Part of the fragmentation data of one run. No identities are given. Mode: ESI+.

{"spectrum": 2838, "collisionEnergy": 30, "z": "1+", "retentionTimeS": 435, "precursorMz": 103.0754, "mass_to_charge": [71.704,61.271], "int": [100,97]}

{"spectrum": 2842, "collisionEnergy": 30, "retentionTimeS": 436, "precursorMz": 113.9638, "mass_to_charge": [97.428,97.422,68.185,59.664], "int": [33,35,100,15]}

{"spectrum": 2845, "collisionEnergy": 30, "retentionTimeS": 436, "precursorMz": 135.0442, "mass_to_charge": [135.044,97.426,97.420,68.463,68.459,67.787,60.577,51.757,51.026], "int": [49,82,32,100,62,32,29,35,31]}

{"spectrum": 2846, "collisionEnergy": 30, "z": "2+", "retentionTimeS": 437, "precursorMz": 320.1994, "mass_to_charge": [610.319,484.341,351.962,320.196,303.171,263.383,206.115,195.113,191.092,184.103,180.101,177.112,171.655,162.090,155.099,154.446,140.076,133.086,131.070,119.070,109.057,103.075,103.039,89.060,87.044,80.149,59.050,55.144], "int": [8,8,7,9,24,7,9,7,14,10,9,26,7,8,8,7,9,49,17,9,11,10,40,100,42,6,13,6]}

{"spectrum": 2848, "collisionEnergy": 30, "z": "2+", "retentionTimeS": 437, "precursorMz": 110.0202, "mass_to_charge": [211.961,169.108,135.515,120.626,99.245,94.271,90.871,88.627,69.994,68.922], "int": [69,87,90,93,72,71,75,65,100,73]}

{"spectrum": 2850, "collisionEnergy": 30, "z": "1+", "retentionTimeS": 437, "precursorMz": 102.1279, "mass_to_charge": [97.424,67.903,67.786,67.782,59.155,57.921,54.316,51.769], "int": [66,12,23,100,13,13,13,12]}

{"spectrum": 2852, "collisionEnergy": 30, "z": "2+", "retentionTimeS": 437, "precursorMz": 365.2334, "mass_to_charge": [348.214,347.715,296.184,250.657,228.643,221.139,199.125,177.113,133.086,131.070,113.060,89.060,88.048,87.044,80.055,73.029,59.050], "int": [8,16,4,5,5,5,5,15,34,9,5,65,5,100,6,10,7]}

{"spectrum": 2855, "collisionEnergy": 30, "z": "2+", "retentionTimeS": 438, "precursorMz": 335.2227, "mass_to_charge": [459.277,415.252,318.699,318.197,243.152,221.138,199.125,177.113,155.099,133.086,124.081,120.081,102.068,97.425,89.060,87.044,86.097,80.055,73.029,68.365], "int": [8,4,6,25,6,13,9,19,8,56,8,5,8,6,100,5,4,14,10,16]}

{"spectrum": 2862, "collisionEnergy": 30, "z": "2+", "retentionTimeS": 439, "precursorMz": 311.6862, "mass_to_charge": [283.175,206.617,206.115,191.091,184.102,177.112,162.088,155.099,133.086,131.070,129.054,109.057,103.076,103.039,97.428,97.423,90.063,89.060,87.044,80.055,73.029,68.431,59.050], "int": [4,5,8,5,9,15,5,4,38,12,5,7,4,34,4,6,7,100,36,6,17,17,10]}

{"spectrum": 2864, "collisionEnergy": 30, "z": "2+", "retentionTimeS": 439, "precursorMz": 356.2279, "mass_to_charge": [339.202,133.086,101.060,89.060,87.044,73.029,59.050], "int": [17,14,13,18,100,11,5]}

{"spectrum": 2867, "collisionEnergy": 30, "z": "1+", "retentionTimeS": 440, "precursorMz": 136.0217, "mass_to_charge": [136.022,100.874,97.423,96.860,79.324,70.506,68.548,66.154], "int": [77,24,52,24,28,23,100,23]}

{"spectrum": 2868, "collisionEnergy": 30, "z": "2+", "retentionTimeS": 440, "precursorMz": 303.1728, "mass_to_charge": [559.823,412.908,297.369,279.939,184.101,180.102,177.112,133.086,131.070,111.498,103.076,103.039,97.426,93.914,89.060,87.044,80.055,79.519,73.029,68.527,65.647,65.640,59.050], "int": [10,11,9,9,12,68,10,47,12,9,10,46,19,10,100,29,12,8,22,41,11,8,20]}

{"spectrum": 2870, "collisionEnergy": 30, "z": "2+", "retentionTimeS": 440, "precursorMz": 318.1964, "mass_to_charge": [301.154,221.138,177.112,159.092,155.099,144.081,133.086,124.081,111.073,102.067,89.060,87.045,80.055,73.029,58.042], "int": [11,4,17,12,7,5,50,6,4,12,100,7,15,26,8]}

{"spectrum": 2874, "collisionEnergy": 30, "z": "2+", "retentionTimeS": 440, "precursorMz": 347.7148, "mass_to_charge": [177.112,149.060,133.086,131.070,102.068,89.060,87.044,80.055,73.029], "int": [12,8,24,8,4,56,100,6,9]}

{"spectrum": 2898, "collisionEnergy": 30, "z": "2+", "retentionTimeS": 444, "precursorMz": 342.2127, "mass_to_charge": [532.064,525.899,488.432,469.997,353.816,325.221,316.681,316.180,181.964,177.112,160.937,147.065,133.086,131.070,129.055,117.091,109.057,103.075,103.039,97.428,97.422,89.060,87.044,73.029,70.066,68.599,68.595,59.050], "int": [7,8,7,7,8,11,9,69,8,22,7,10,66,10,8,8,10,12,40,14,10,100,74,13,10,15,17,14]}

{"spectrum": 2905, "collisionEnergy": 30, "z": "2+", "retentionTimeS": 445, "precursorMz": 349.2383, "mass_to_charge": [177.112,168.074,167.070,149.060,137.060,134.089,133.086,123.044,121.065,89.060,87.044,81.070,80.055,73.029], "int": [9,5,48,100,4,4,42,16,9,64,11,4,4,6]}

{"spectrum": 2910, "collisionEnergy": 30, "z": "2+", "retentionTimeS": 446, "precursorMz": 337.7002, "mass_to_charge": [659.272,657.367,569.313,526.292,525.288,482.259,481.262,437.235,329.186,230.911,188.605,188.103,178.177,177.112,166.089,144.076,133.086,114.036,97.426,97.421,89.060,87.044,84.081,69.165,68.369,67.016], "int": [7,9,18,13,38,8,38,9,11,7,9,12,5,14,13,9,37,6,13,7,100,23,6,5,28,10]}

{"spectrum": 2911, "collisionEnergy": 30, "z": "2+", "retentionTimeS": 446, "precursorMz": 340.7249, "mass_to_charge": [323.491,235.173,235.059,221.138,220.560,211.098,178.855,177.112,164.070,152.579,133.086,131.071,128.306,126.689,126.091,101.060,89.060,87.044,86.060,77.817,73.097,73.029,59.588], "int": [6,6,7,8,7,7,7,20,9,6,68,7,6,6,8,9,100,23,9,6,6,10,6]}

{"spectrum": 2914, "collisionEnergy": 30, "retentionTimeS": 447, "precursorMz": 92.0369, "mass_to_charge": [89.002,77.460,68.550,68.480,64.914,59.931], "int": [39,19,19,100,18,21]}

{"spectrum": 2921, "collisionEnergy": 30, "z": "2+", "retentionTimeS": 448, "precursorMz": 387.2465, "mass_to_charge": [369.727,361.214,250.657,221.140,177.112,133.086,131.070,102.067,97.429,97.422,89.060,87.044,80.055,73.029,59.050], "int": [19,5,6,5,12,35,9,9,5,10,71,100,7,9,5]}

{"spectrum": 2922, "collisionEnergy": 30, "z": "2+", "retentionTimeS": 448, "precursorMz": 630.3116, "mass_to_charge": [1043.535,931.427,930.453,784.387,783.388,630.311,522.784,484.240,397.208,334.137,330.167,263.103,234.145,233.166,223.109,217.082,213.124,189.088,177.112,154.050,133.086,130.087,129.102,126.055,120.081,103.039,89.060,87.044], "int": [40,26,29,18,29,24,16,28,17,22,29,17,42,15,17,100,32,75,23,18,56,18,22,22,45,73,82,41]}

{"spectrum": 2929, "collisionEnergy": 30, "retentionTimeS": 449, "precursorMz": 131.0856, "mass_to_charge": [105.114,89.886,67.895,67.891,66.900], "int": [15,16,39,100,15]}

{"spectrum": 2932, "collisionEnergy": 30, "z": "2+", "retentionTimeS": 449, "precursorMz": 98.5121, "mass_to_charge": [189.665,149.503,113.964,97.010,88.004,87.004,81.070,79.055,73.565,72.938,71.050,70.066,69.319,69.315,65.578,57.935,55.055,54.778,53.039], "int": [5,5,11,8,9,33,100,33,5,9,11,18,11,9,6,15,14,5,7]}

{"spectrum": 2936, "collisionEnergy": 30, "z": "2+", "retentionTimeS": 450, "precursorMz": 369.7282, "mass_to_charge": [221.138,219.123,199.125,182.082,177.112,133.086,131.070,113.060,102.067,101.060,97.427,89.060,87.044,80.055,73.029,68.278,59.050], "int": [6,4,4,4,16,31,8,7,4,6,4,71,100,5,12,11,9]}

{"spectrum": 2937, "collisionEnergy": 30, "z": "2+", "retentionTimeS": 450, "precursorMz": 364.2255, "mass_to_charge": [687.102,405.698,347.198,338.693,338.194,243.152,221.139,208.875,199.126,177.112,154.551,147.066,140.038,133.086,131.070,103.075,103.039,102.067,97.425,89.060,87.044,86.377,80.054,73.029,68.932,68.274,63.832,59.050], "int": [8,7,14,9,18,11,6,6,7,21,6,9,6,45,9,8,53,8,18,100,66,6,13,13,6,28,6,17]}

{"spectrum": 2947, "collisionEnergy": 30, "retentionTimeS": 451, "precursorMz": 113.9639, "mass_to_charge": [111.263,104.027,97.428,97.422,84.645,77.334,75.417,72.021,60.518], "int": [35,39,74,100,36,35,33,30,33]}

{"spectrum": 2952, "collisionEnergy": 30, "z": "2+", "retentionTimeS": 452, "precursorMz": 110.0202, "mass_to_charge": [108.058,106.393,97.426,83.072,80.207,77.830,68.186,68.182], "int": [26,27,90,25,25,24,100,61]}

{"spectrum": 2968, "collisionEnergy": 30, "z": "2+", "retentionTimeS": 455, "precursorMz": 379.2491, "mass_to_charge": [397.105,362.725,362.222,340.712,340.209,335.104,303.419,287.958,243.151,221.138,216.374,199.125,177.112,140.804,133.086,103.039,102.068,97.423,89.060,88.047,87.044,80.054,73.029,70.616,67.527,55.473,55.004,53.578], "int": [13,9,32,11,34,5,5,5,9,12,5,7,25,5,64,5,7,5,100,5,24,11,19,6,4,5,5,4]}

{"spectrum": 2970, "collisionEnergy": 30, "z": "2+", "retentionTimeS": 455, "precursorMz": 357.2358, "mass_to_charge": [503.306,459.279,340.711,340.209,243.152,221.138,199.125,177.112,155.099,133.086,124.081,102.068,89.060,87.044,80.055,73.029], "int": [5,5,15,46,8,16,13,25,7,57,7,10,100,8,14,16]}

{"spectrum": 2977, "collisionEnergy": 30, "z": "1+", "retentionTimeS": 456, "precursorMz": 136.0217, "mass_to_charge": [136.022,105.988,105.805,103.675,97.423,70.613,63.442,51.847,50.155], "int": [100,43,39,47,41,37,43,38,48]}

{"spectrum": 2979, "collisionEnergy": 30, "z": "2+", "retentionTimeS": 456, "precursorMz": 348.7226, "mass_to_charge": [340.209,221.138,199.125,177.112,155.099,133.086,124.081,102.067,89.060,87.044,80.055,73.029,58.042], "int": [9,11,12,25,9,54,7,12,100,8,14,19,5]}

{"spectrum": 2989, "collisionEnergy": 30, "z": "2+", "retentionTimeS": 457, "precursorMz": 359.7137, "mass_to_charge": [613.339,570.318,569.315,526.287,525.287,481.263,437.239,357.976,351.704,351.203,313.108,232.130,210.117,188.104,177.113,166.090,144.077,133.086,108.036,104.348,99.560,90.063,89.060,87.044,54.546], "int": [8,10,41,8,33,21,6,4,5,30,6,12,20,7,12,8,12,45,4,4,5,4,100,11,5]}

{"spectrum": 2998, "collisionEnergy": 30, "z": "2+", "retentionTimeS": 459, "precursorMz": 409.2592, "mass_to_charge": [392.240,391.742,250.657,243.151,228.645,221.138,199.124,177.112,133.086,131.070,124.080,113.060,102.068,97.427,89.060,87.044,80.055,73.029,67.917,67.913,59.050], "int": [6,15,5,5,5,4,5,14,33,7,4,5,10,5,67,100,8,11,8,8,5]}

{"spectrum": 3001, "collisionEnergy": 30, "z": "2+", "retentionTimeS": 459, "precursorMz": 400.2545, "mass_to_charge": [400.259,383.228,219.123,177.113,133.086,131.071,103.039,101.060,89.060,87.044,73.029,59.050], "int": [6,14,5,4,10,6,6,9,22,100,6,7]}

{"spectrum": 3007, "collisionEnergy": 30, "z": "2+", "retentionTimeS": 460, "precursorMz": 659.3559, "mass_to_charge": [1090.563,1089.558,986.569,985.572,757.421,659.357,650.352,493.289,376.225,333.141,315.131,307.213,268.129,246.109,230.158,229.155,228.098,226.155,199.108,185.092,181.097,175.072,159.077,157.098,157.061,147.076,129.102,120.081], "int": [16,25,5,18,6,89,7,10,7,18,6,5,7,8,7,100,26,26,5,6,5,14,9,8,25,13,19,9]}

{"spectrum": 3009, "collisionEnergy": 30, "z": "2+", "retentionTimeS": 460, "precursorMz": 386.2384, "mass_to_charge": [772.404,369.718,369.251,369.209,368.721,360.207,347.198,253.165,243.152,221.139,199.125,195.122,177.112,175.133,133.086,131.071,117.091,109.057,107.071,103.075,103.039,102.068,89.060,88.076,87.044,80.055,73.029,59.050], "int": [6,5,36,8,5,15,6,7,6,9,5,21,26,5,61,9,18,6,6,11,43,10,100,8,45,7,19,70]}

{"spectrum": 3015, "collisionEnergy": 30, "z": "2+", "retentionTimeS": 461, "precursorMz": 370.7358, "mass_to_charge": [362.723,362.221,243.151,221.139,199.125,182.081,177.112,164.071,155.099,147.065,133.086,129.055,124.081,103.039,102.068,101.060,91.057,89.060,87.044,80.055,73.029,68.182,58.042], "int": [6,9,4,13,9,15,21,7,7,6,51,4,5,9,6,18,4,100,17,11,19,5,5]}

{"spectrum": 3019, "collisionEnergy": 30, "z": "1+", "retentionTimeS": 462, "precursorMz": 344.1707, "mass_to_charge": [327.202,114.044,89.060,87.044,70.066,67.055], "int": [74,44,100,72,54,38]}

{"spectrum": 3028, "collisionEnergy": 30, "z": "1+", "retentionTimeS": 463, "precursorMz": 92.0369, "mass_to_charge": [89.002,52.019], "int": [100,86]}

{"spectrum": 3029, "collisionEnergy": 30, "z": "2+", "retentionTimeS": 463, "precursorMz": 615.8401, "mass_to_charge": [1176.123,1058.789,1003.515,1002.523,785.882,615.838,606.844,596.625,550.295,536.805,512.059,493.793,493.289,420.248,376.222,334.184,322.983,268.131,246.110,229.155,226.155,159.077,157.098,131.082,129.102,120.081,97.424,86.097], "int": [8,7,10,22,7,50,12,6,8,20,8,13,23,7,12,7,7,10,9,100,26,27,7,26,20,11,18,16]}

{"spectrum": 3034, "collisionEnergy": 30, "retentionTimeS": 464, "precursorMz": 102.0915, "mass_to_charge": [82.144], "int": [100]}

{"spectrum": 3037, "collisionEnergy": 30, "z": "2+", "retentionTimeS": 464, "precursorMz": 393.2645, "mass_to_charge": [741.464,740.462,724.434,723.440,359.113,341.102,313.106,295.096,271.095,221.138,219.065,177.112,150.027,149.023,133.086,131.070,103.039,89.060,87.044,73.029], "int": [4,14,5,12,19,16,18,4,5,5,6,19,6,7,53,6,15,100,34,7]}

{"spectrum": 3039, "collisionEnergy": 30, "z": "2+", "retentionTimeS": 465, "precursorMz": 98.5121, "mass_to_charge": [131.974,123.385,113.964,98.512,97.010,96.009,87.004,81.070,79.055,77.840,72.937,72.194,71.050,70.066,67.830,57.936,56.943,55.055], "int": [13,5,18,7,9,9,22,100,37,5,16,5,13,15,49,10,6,8]}

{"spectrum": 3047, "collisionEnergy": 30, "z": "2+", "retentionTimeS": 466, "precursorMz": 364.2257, "mass_to_charge": [459.282,355.712,347.702,347.198,265.164,243.152,221.138,199.125,191.091,177.112,155.099,147.065,134.089,133.086,131.070,124.081,113.060,107.070,103.075,103.039,102.068,89.060,87.044,80.055,73.029,68.230,59.050], "int": [4,8,6,18,5,13,21,14,4,25,6,7,4,62,7,9,4,5,19,80,14,100,37,15,20,8,23]}

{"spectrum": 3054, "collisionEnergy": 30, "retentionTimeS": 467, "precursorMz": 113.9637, "mass_to_charge": [99.000,97.427,71.793,67.887,66.780,66.055], "int": [14,55,14,100,15,16]}

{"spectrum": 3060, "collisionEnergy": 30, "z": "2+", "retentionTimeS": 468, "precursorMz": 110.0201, "mass_to_charge": [185.091,97.427,82.562,68.186,68.182,51.491], "int": [37,71,26,94,100,30]}

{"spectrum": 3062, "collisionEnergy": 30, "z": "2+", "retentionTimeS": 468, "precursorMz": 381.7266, "mass_to_charge": [745.419,657.367,614.346,613.341,570.321,569.314,525.287,481.262,373.715,373.213,364.223,254.142,232.129,210.116,188.103,182.081,177.113,166.090,144.077,133.086,99.560,97.425,90.063,89.060,87.044,73.029,68.208,68.204], "int": [5,7,6,27,8,28,23,13,9,34,13,7,12,14,10,5,17,12,5,55,7,8,6,100,15,6,9,14]}

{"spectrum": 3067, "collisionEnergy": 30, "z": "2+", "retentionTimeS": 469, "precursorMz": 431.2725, "mass_to_charge": [414.259,413.755,250.657,229.651,228.644,221.138,177.113,175.097,133.086,131.071,113.060,102.068,97.424,89.060,87.044,80.055,73.029,68.182,68.178], "int": [6,15,5,5,7,7,10,6,41,11,5,7,4,64,100,5,9,6,5]}

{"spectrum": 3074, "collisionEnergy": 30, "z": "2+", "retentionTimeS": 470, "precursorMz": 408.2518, "mass_to_charge": [399.739,391.741,391.227,390.726,382.723,382.216,368.720,360.208,265.165,251.665,235.114,221.139,199.125,177.112,147.066,133.086,131.071,129.055,103.039,97.427,97.421,89.060,87.044,80.055,73.029,68.262,68.258,59.050], "int": [6,8,6,5,9,8,9,8,7,6,5,12,7,17,6,54,10,6,54,8,7,100,74,11,15,21,9,10]}

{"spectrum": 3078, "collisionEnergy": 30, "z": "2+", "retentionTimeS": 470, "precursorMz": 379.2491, "mass_to_charge": [503.306,370.735,362.724,362.222,265.164,243.152,221.138,199.125,177.112,155.099,133.086,124.081,102.067,90.063,89.060,87.044,80.055,73.029,58.042], "int": [4,7,17,51,5,8,17,9,23,6,57,7,11,5,100,9,15,17,4]}

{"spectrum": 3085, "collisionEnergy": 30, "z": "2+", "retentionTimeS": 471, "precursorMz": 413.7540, "mass_to_charge": [239.149,221.139,199.125,177.112,133.086,131.071,113.060,101.060,89.060,87.044,73.029,59.050], "int": [4,6,4,10,36,8,4,6,65,100,9,11]}

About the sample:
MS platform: Thermo Scientific Q Exactive Plus
